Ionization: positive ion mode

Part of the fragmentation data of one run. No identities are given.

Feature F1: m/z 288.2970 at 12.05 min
Peak m/z: 70.070; 79.055; 85.103; 88.079; 102.097; 103.098; 106.090; 107.085; 109.081; 149.189; 150.069; 157.964; 179.008; 192.984; 203.009; 203.111; 205.021; 207.098; 209.922; 222.942; 226.257; 228.271; 244.264; 248.999; 249.139; 249.999; 250.970; 270.286; 288.301
relative abundance: 219; 29; 73; 1000; 231; 34; 463; 29; 34; 30; 45; 66; 34; 85; 34; 29; 72; 29; 30; 33; 43; 35; 30; 30; 29; 50; 114; 76; 590

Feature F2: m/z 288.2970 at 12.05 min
Peak m/z: 70.069; 85.110; 88.080; 89.078; 102.100; 106.090; 112.122; 150.062; 182.111; 185.039; 201.127; 215.094; 217.096; 222.947; 224.153; 226.924; 227.280; 242.246; 247.037; 250.967; 250.996; 267.027; 270.289; 271.294; 276.181; 288.297
relative abundance: 579; 41; 949; 38; 38; 1000; 46; 41; 41; 39; 39; 38; 44; 67; 73; 46; 39; 41; 55; 82; 49; 38; 237; 43; 114; 877

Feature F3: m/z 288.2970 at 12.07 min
Peak m/z: 70.069; 71.089; 85.109; 88.080; 102.096; 106.090; 107.091; 120.057; 131.096; 139.115; 139.959; 141.176; 148.097; 156.966; 158.963; 163.084; 167.048; 178.975; 181.113; 198.188; 203.010; 208.038; 219.997; 220.061; 221.120; 228.272; 244.261; 249.010; 250.976; 254.943; 270.276; 270.290; 270.296; 272.295; 286.295; 288.298
relative abundance: 278; 225; 42; 837; 81; 1000; 41; 46; 49; 66; 51; 56; 70; 46; 41; 81; 41; 49; 127; 59; 46; 47; 142; 63; 49; 56; 51; 41; 119; 41; 59; 55; 42; 132; 42; 471

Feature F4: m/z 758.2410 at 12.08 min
Peak m/z: 73.051; 147.071; 148.072; 149.051; 150.052; 207.038; 209.017; 221.091; 222.091; 225.050; 265.026; 267.007; 268.006; 268.990; 281.059; 282.058; 283.057; 299.070; 324.995; 326.974; 327.976; 328.971; 341.027; 342.028; 343.025; 355.078; 415.046; 416.047
relative abundance: 54; 307; 24; 178; 21; 147; 29; 247; 39; 31; 51; 87; 20; 34; 1000; 204; 67; 35; 55; 211; 38; 27; 468; 98; 46; 73; 84; 23

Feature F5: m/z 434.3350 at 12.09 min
Peak m/z: 73.050; 74.056; 83.000; 88.958; 97.107; 130.080; 135.007; 167.975; 169.045; 169.978; 210.996; 219.998; 223.062; 224.964; 225.952; 252.973; 268.061; 268.981; 292.975; 293.977; 302.261; 305.981; 308.994; 319.199; 323.077; 326.971; 350.083; 351.095; 376.100; 378.056; 378.082; 392.100; 393.091; 393.115; 394.098; 396.867
relative abundance: 114; 80; 102; 63; 61; 102; 63; 80; 75; 70; 65; 111; 94; 65; 70; 70; 68; 94; 143; 140; 85; 65; 63; 70; 123; 80; 322; 63; 63; 65; 80; 1000; 198; 95; 82; 230

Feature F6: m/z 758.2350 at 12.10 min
Peak m/z: 73.050; 147.070; 148.072; 149.051; 207.038; 209.019; 221.091; 222.093; 225.050; 265.026; 267.007; 268.987; 281.059; 282.058; 283.055; 299.069; 324.995; 326.974; 327.974; 341.026; 342.027; 343.024; 355.080; 356.079; 400.995; 415.047; 416.045
relative abundance: 63; 310; 29; 186; 130; 20; 261; 40; 37; 37; 102; 34; 1000; 191; 58; 34; 59; 211; 43; 468; 118; 41; 64; 21; 25; 91; 34

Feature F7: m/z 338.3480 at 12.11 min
Peak m/z: 57.072; 67.058; 69.035; 69.074; 72.083; 77.040; 79.058; 81.076; 82.070; 83.056; 83.089; 84.097; 86.069; 88.020; 91.058; 93.074; 95.090; 97.069; 97.106; 98.104; 100.115; 106.077; 107.087; 111.084; 111.112; 112.118; 121.105; 125.101; 128.099; 135.123; 181.162; 240.287; 250.004; 278.909; 281.052; 321.326
relative abundance: 129; 269; 229; 333; 165; 348; 412; 914; 136; 179; 767; 129; 133; 143; 427; 837; 738; 735; 817; 125; 118; 161; 825; 414; 118; 129; 1000; 298; 645; 345; 129; 143; 204; 122; 201; 133

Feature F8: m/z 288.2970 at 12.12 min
Peak m/z: 57.072; 70.060; 70.068; 78.988; 85.106; 88.079; 88.106; 102.089; 102.097; 106.089; 107.062; 109.057; 121.028; 124.077; 124.091; 148.070; 148.099; 151.060; 151.075; 158.961; 160.085; 179.017; 195.013; 203.876; 208.033; 221.026; 243.167; 244.262; 248.136; 249.002; 266.998; 270.279; 271.305; 276.089
relative abundance: 49; 90; 353; 75; 111; 861; 137; 51; 51; 1000; 49; 47; 103; 51; 176; 54; 49; 54; 99; 113; 56; 113; 60; 51; 47; 64; 58; 47; 58; 193; 75; 120; 54; 49

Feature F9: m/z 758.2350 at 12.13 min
Peak m/z: 73.050; 147.070; 148.072; 149.050; 207.039; 209.019; 221.091; 222.092; 225.051; 265.027; 267.008; 268.987; 281.059; 282.060; 283.056; 299.069; 324.995; 326.975; 327.975; 328.971; 341.027; 342.027; 343.023; 355.079; 356.079; 400.995; 415.047; 416.053
relative abundance: 70; 320; 24; 203; 145; 31; 268; 48; 38; 39; 99; 32; 1000; 203; 83; 44; 47; 233; 34; 26; 462; 96; 44; 73; 21; 21; 86; 26

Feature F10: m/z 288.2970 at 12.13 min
Peak m/z: 57.071; 70.068; 86.067; 88.079; 89.083; 102.093; 102.103; 104.056; 106.090; 107.079; 124.101; 137.021; 146.072; 147.073; 157.968; 159.965; 164.063; 164.929; 178.999; 180.948; 192.096; 194.975; 203.013; 204.100; 206.029; 243.261; 244.275; 245.080; 246.096; 246.132; 250.976; 252.969; 254.931; 256.989; 270.298; 288.299
relative abundance: 123; 534; 32; 1000; 35; 124; 63; 39; 603; 45; 34; 35; 34; 34; 43; 39; 46; 37; 32; 39; 32; 34; 54; 181; 54; 34; 39; 63; 34; 35; 125; 35; 35; 40; 32; 498

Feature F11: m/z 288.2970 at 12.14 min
Peak m/z: 68.055; 70.067; 71.073; 79.056; 85.103; 86.065; 88.079; 89.086; 102.094; 106.091; 106.109; 107.985; 109.078; 118.070; 126.032; 146.100; 148.089; 148.912; 157.091; 160.109; 175.038; 186.096; 197.091; 203.011; 205.029; 230.815; 244.269; 245.263; 248.970; 249.003; 250.972; 252.938; 268.007; 270.287; 271.288; 288.294
relative abundance: 35; 265; 107; 37; 79; 87; 1000; 75; 170; 461; 204; 38; 37; 169; 43; 41; 84; 62; 40; 50; 55; 37; 49; 37; 85; 44; 56; 44; 41; 67; 46; 73; 78; 176; 67; 507

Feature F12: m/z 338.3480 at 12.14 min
Peak m/z: 67.060; 69.073; 77.042; 79.058; 81.073; 83.053; 83.089; 86.099; 88.075; 91.057; 93.074; 95.090; 96.088; 97.070; 97.106; 99.125; 100.080; 107.090; 109.109; 110.107; 111.083; 112.124; 114.095; 121.107; 123.118; 125.099; 128.112; 128.143; 135.121; 207.041; 248.966; 265.029; 278.909; 281.065; 282.060; 305.205
relative abundance: 276; 717; 113; 538; 526; 300; 899; 127; 156; 260; 1000; 472; 189; 264; 408; 99; 191; 498; 182; 179; 172; 83; 295; 729; 217; 238; 189; 106; 545; 92; 137; 238; 111; 132; 116; 109

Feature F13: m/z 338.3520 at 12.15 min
Peak m/z: 55.056; 57.075; 69.074; 77.041; 79.056; 81.071; 83.090; 86.063; 88.066; 91.055; 91.061; 93.074; 95.089; 96.086; 97.061; 97.071; 97.106; 98.104; 100.081; 105.077; 107.089; 109.104; 111.082; 111.088; 111.120; 114.095; 121.105; 123.121; 129.115; 135.119; 139.115; 149.110; 149.140; 198.221; 248.995; 296.309
relative abundance: 90; 138; 1000; 184; 324; 336; 903; 253; 101; 242; 143; 820; 721; 85; 275; 458; 387; 127; 339; 191; 553; 200; 127; 127; 196; 108; 551; 237; 81; 378; 94; 106; 115; 106; 233; 124

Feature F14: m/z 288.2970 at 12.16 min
Peak m/z: 58.067; 70.069; 71.086; 83.089; 85.107; 88.080; 89.079; 102.095; 106.083; 106.094; 107.088; 129.081; 131.048; 148.089; 149.098; 150.070; 189.125; 195.003; 197.023; 200.103; 203.013; 205.020; 219.020; 233.157; 240.958; 244.270; 245.055; 245.271; 248.990; 249.014; 250.988; 251.909; 270.290; 271.286; 271.988; 288.298
relative abundance: 39; 479; 45; 74; 99; 1000; 96; 177; 232; 443; 96; 43; 89; 46; 46; 50; 53; 46; 48; 63; 41; 79; 46; 45; 65; 81; 60; 46; 122; 55; 43; 106; 177; 81; 41; 369

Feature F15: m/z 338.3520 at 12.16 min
Peak m/z: 67.059; 69.074; 71.091; 78.045; 79.051; 79.061; 81.073; 83.053; 83.088; 91.059; 93.074; 95.089; 97.068; 97.104; 100.117; 105.072; 107.089; 108.070; 109.108; 110.107; 111.085; 111.120; 112.092; 112.111; 121.105; 125.104; 135.120; 137.023; 142.168; 145.070; 183.125; 213.119; 252.967; 263.168; 296.925; 303.315
relative abundance: 98; 409; 105; 114; 121; 135; 642; 116; 1000; 262; 768; 335; 349; 794; 134; 132; 685; 74; 132; 166; 186; 107; 103; 130; 228; 107; 204; 159; 74; 74; 78; 114; 94; 110; 96; 78

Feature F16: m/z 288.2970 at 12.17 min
Peak m/z: 56.053; 70.067; 70.073; 71.092; 83.088; 85.106; 88.081; 90.979; 97.066; 102.094; 106.091; 109.077; 125.991; 134.984; 139.046; 140.962; 148.094; 176.992; 178.961; 182.009; 192.991; 201.120; 205.027; 206.036; 207.118; 208.114; 222.947; 225.940; 245.192; 247.024; 248.996; 250.981; 250.991; 268.003; 270.273; 272.087
relative abundance: 58; 326; 85; 73; 43; 186; 549; 48; 50; 451; 1000; 47; 40; 42; 47; 158; 55; 75; 102; 45; 60; 40; 198; 40; 72; 58; 78; 40; 42; 67; 125; 40; 62; 67; 294; 67

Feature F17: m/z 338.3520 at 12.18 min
Peak m/z: 55.057; 69.074; 71.088; 77.042; 81.075; 83.053; 83.090; 85.106; 86.067; 86.102; 92.057; 93.075; 95.090; 97.068; 97.099; 97.107; 100.076; 100.119; 101.080; 105.075; 107.090; 109.107; 111.083; 114.099; 121.068; 121.106; 125.139; 128.111; 129.074; 135.123; 149.133; 157.109; 170.114; 198.232; 265.033; 283.174
relative abundance: 135; 410; 115; 179; 223; 321; 591; 112; 244; 200; 329; 1000; 837; 536; 283; 420; 152; 127; 133; 190; 492; 350; 258; 175; 140; 627; 115; 98; 94; 285; 102; 131; 102; 179; 115; 158

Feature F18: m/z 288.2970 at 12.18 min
Peak m/z: 70.070; 79.054; 79.062; 84.049; 84.936; 85.106; 88.079; 102.098; 106.091; 110.076; 117.059; 123.088; 127.153; 134.080; 135.127; 140.953; 142.068; 142.109; 145.100; 151.121; 166.103; 182.016; 188.987; 207.018; 228.097; 244.266; 248.996; 250.972; 250.987; 270.301; 288.297
relative abundance: 331; 35; 35; 36; 33; 30; 1000; 35; 694; 30; 32; 57; 30; 50; 46; 40; 33; 65; 30; 30; 40; 46; 76; 61; 32; 37; 183; 32; 33; 46; 950

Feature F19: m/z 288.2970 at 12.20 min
Peak m/z: 68.043; 70.070; 88.080; 102.095; 105.068; 106.091; 107.083; 118.066; 134.075; 134.988; 138.964; 151.129; 156.968; 161.087; 164.061; 166.987; 177.104; 178.966; 179.007; 192.977; 205.025; 207.004; 212.975; 221.960; 222.951; 226.256; 244.272; 247.052; 249.001; 250.004; 250.974; 252.957; 260.146; 268.981; 270.291; 288.299
relative abundance: 26; 491; 1000; 203; 140; 541; 53; 28; 31; 28; 32; 30; 30; 30; 30; 35; 32; 38; 30; 54; 129; 28; 30; 28; 30; 61; 53; 45; 120; 54; 55; 29; 30; 32; 99; 285

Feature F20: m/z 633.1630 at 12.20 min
Peak m/z: 264.278; 272.014; 283.057; 411.107; 633.165
relative abundance: 17; 8; 6; 5; 1000

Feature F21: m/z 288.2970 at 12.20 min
Peak m/z: 68.051; 70.056; 70.069; 71.090; 85.104; 88.078; 91.063; 96.088; 102.098; 103.094; 106.090; 107.086; 124.089; 138.944; 147.942; 148.090; 163.024; 177.995; 178.971; 192.992; 194.958; 197.002; 205.025; 222.951; 225.017; 242.250; 245.284; 249.001; 250.002; 250.979; 252.950; 253.962; 254.920; 262.109; 270.276; 288.297
relative abundance: 60; 52; 341; 153; 69; 1000; 32; 45; 189; 65; 751; 33; 40; 149; 40; 73; 33; 71; 61; 33; 73; 34; 106; 119; 56; 56; 42; 180; 71; 61; 67; 60; 56; 45; 61; 574

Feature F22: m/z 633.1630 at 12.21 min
Peak m/z: 633.164; 633.242
relative abundance: 1000; 7

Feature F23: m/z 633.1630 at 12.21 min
Peak m/z: 633.162; 633.237
relative abundance: 1000; 12

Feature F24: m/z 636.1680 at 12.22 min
Peak m/z: 264.277; 636.165
relative abundance: 18; 1000

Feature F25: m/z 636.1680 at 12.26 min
Peak m/z: 250.261; 264.281; 636.164
relative abundance: 10; 13; 1000

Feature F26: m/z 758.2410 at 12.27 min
Peak m/z: 73.050; 147.071; 148.072; 149.050; 207.039; 209.018; 221.091; 222.092; 225.049; 265.027; 267.007; 268.007; 268.992; 281.059; 282.060; 283.057; 299.070; 324.994; 326.976; 327.974; 341.027; 342.028; 343.025; 355.079; 359.038; 400.997; 415.047; 416.049
relative abundance: 64; 341; 29; 223; 160; 36; 322; 42; 39; 54; 118; 22; 36; 1000; 199; 76; 49; 67; 260; 45; 528; 112; 55; 86; 29; 27; 101; 32

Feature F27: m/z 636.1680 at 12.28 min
Peak m/z: 175.153; 251.268; 263.123; 264.278; 265.286; 369.074; 432.088; 618.461; 634.177; 636.163
relative abundance: 15; 10; 11; 60; 19; 18; 13; 14; 22; 1000

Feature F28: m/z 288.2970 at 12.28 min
Peak m/z: 70.069; 71.074; 71.091; 81.078; 86.065; 88.079; 89.089; 92.058; 102.097; 106.090; 156.080; 178.969; 179.006; 182.016; 183.090; 188.985; 193.984; 194.961; 203.982; 204.017; 205.014; 220.785; 221.964; 222.944; 226.259; 240.908; 244.273; 245.287; 248.992; 249.989; 252.956; 257.129; 270.283; 271.291; 275.072; 288.300
relative abundance: 510; 74; 39; 41; 94; 1000; 72; 55; 117; 494; 38; 140; 44; 57; 38; 60; 104; 54; 94; 43; 90; 44; 153; 71; 41; 50; 74; 41; 143; 106; 102; 43; 178; 39; 55; 716

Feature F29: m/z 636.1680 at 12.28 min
Peak m/z: 97.105; 131.088; 171.119; 264.257; 264.276; 284.263; 307.003; 323.198; 326.059; 326.963; 354.381; 390.104; 415.677; 464.483; 520.345; 537.266; 552.492; 568.531; 574.362; 594.767; 634.160; 636.165
relative abundance: 14; 12; 22; 28; 114; 14; 14; 17; 13; 15; 12; 22; 12; 21; 13; 18; 13; 14; 14; 16; 23; 1000

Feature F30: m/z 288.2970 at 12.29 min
Peak m/z: 57.073; 70.068; 71.093; 87.071; 88.078; 89.082; 95.088; 99.099; 102.095; 106.088; 112.057; 125.080; 131.089; 137.084; 153.013; 156.974; 162.976; 176.989; 179.008; 188.098; 192.978; 194.965; 196.000; 206.124; 206.999; 222.949; 226.230; 226.257; 230.065; 248.997; 250.003; 250.973; 269.006; 270.287; 272.165; 288.297
relative abundance: 51; 379; 60; 29; 1000; 28; 75; 67; 259; 652; 29; 28; 50; 28; 31; 32; 28; 34; 72; 28; 53; 29; 32; 65; 33; 61; 72; 111; 31; 97; 36; 114; 36; 146; 48; 489
